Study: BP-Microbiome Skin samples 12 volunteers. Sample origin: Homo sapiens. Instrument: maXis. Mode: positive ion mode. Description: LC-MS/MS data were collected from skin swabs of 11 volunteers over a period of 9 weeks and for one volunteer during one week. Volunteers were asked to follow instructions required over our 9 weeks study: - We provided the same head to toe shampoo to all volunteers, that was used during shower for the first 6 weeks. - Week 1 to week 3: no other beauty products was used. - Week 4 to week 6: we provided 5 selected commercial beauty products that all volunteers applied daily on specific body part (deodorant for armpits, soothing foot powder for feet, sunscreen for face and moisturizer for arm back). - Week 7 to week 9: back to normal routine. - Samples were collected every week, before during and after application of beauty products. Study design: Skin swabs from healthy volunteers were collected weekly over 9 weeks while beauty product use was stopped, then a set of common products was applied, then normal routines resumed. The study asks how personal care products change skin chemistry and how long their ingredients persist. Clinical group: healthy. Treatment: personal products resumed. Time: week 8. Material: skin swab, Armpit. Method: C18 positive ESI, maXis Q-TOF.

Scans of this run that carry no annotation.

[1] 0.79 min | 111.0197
#m/e,intensity
87.0033,95.4
88.0206,80.2
96.0077,65.1
97.0273,100.0
99.0140,60.4
102.9875,64.0
108.0163,73.2
109.0435,24.4

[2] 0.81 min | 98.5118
#m/e,intensity
77.9949,43.2
87.0026,100.0
96.0067,55.3

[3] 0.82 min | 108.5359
#m/e,intensity
87.0036,16.4
88.5137,17.9
97.5144,12.3
98.4747,6.9
98.5114,100.0
98.5477,4.4
99.5131,15.9

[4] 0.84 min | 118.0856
#m/e,intensity
118.0206,17.1
118.0866,100.0

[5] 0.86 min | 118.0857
#m/e,intensity
78.4979,15.4
118.0863,100.0

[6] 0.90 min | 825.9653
#m/e,intensity
294.8751,47.9
405.9180,68.4
410.8471,44.9
444.7321,45.9
477.8715,57.1
506.0029,34.7
561.9334,44.9
581.9378,55.1
623.8698,44.9
665.8131,41.8
704.7604,49.0
724.4645,37.7
822.0485,100.0
825.9677,87.7

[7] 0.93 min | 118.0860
#m/e,intensity
87.6964,12.2
118.0856,100.0

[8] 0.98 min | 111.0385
#m/e,intensity
87.0016,100.0
88.0263,45.3
96.0083,48.4
97.0292,53.9
102.0335,53.1

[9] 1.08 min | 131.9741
#m/e,intensity
86.0935,50.0
99.0120,46.5
113.9644,100.0
114.1046,56.3
114.9673,26.0
115.0868,32.4

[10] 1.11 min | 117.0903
#m/e,intensity
80.9401,60.3
117.0895,100.0

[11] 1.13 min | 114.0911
#m/e,intensity
84.9592,26.1
97.0850,20.4
114.0936,100.0

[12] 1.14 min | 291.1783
#m/e,intensity
99.0417,51.8
157.0843,100.0
157.1029,47.5
158.0847,71.2
161.0593,38.1
174.9155,25.9
213.0264,30.9
252.0545,29.5
275.2208,21.6

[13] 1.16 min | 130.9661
#m/e,intensity
85.0600,44.7
106.0849,5.4
109.0351,58.1
113.0592,35.7
113.9632,100.0
121.0240,47.3

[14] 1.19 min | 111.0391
#m/e,intensity
74.9735,75.8
87.0044,97.0
97.0282,48.5
99.0173,100.0
100.0314,62.1

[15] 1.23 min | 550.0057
#m/e,intensity
320.9153,46.2
321.1397,24.8
330.8229,25.5
348.8846,40.7
387.9150,30.3
408.9395,26.2
419.8572,23.4
520.9714,30.3
526.9972,100.0
527.9869,31.0
530.9052,36.5
531.0013,37.2
540.4936,34.5
548.3416,24.1

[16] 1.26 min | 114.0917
#m/e,intensity
85.6385,31.0
114.0894,100.0

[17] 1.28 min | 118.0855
#m/e,intensity
99.9439,14.9
118.0866,100.0

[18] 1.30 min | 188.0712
#m/e,intensity
115.0804,51.9
116.9561,38.5
118.9705,47.1
144.0767,38.5
146.0607,100.0
147.0603,45.2
165.9753,54.8
171.0277,42.3

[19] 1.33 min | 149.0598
#m/e,intensity
118.0075,40.9
128.0513,51.8
149.0558,100.0

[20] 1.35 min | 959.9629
#m/e,intensity
281.0954,35.7
405.8618,23.8
547.6294,20.8
672.7867,25.0
675.6514,23.8
741.1624,28.0
773.3868,20.2
807.4544,36.3
850.7700,25.0
865.7894,20.8
872.0653,24.4
880.4979,22.6
911.8825,21.4
959.9632,100.0

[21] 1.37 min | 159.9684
#m/e,intensity
97.9683,26.9
99.0772,17.8
113.9664,25.5
118.9401,21.6
125.0613,25.0
125.0969,29.8
131.9704,30.3
141.0905,18.3
141.9593,47.6
144.0003,17.8
159.9673,100.0

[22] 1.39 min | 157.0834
#m/e,intensity
81.6516,2.6
157.0829,100.0

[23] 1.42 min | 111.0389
#m/e,intensity
79.0236,54.6
87.0031,55.4
97.0281,49.2
99.0134,100.0
100.0270,48.5

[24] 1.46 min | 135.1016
#m/e,intensity
89.0569,34.3
89.0700,48.1
91.0736,53.7
135.1050,100.0

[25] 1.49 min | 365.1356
#m/e,intensity
101.0599,81.2
136.0781,73.9
167.0656,52.2
175.0363,100.0
179.0781,71.0
195.1228,47.8
252.7713,21.7
253.0590,21.7
283.8351,39.1
307.3653,95.7
322.9984,72.5
337.1624,73.9

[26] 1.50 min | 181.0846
#m/e,intensity
95.9736,31.5
97.9664,36.9
98.9922,46.9
99.0436,50.8
111.9648,40.0
113.9711,50.8
123.0443,39.2
132.0022,46.1
141.9576,89.2
159.9700,100.0
163.0965,43.1
163.9396,51.6
177.9811,33.1
181.0836,39.2

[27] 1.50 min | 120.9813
#m/e,intensity
79.0147,79.3
91.0243,82.5
97.0273,100.0

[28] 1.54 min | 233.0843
#m/e,intensity
89.0588,37.5
115.0357,5.4
149.9966,42.8
169.0861,58.9
173.0772,100.0
199.1419,32.2
216.0486,34.8
217.1045,41.1
233.0813,47.3

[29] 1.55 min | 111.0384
#m/e,intensity
79.0138,52.3
87.0044,48.5
97.0301,37.7
99.0127,100.0
99.0555,10.0
100.0313,58.4
100.0532,10.0
108.0163,40.8

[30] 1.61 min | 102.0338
#m/e,intensity
79.0164,47.6
88.0207,100.0
88.5231,50.0
90.5282,59.5
97.5262,64.3
99.5290,43.7
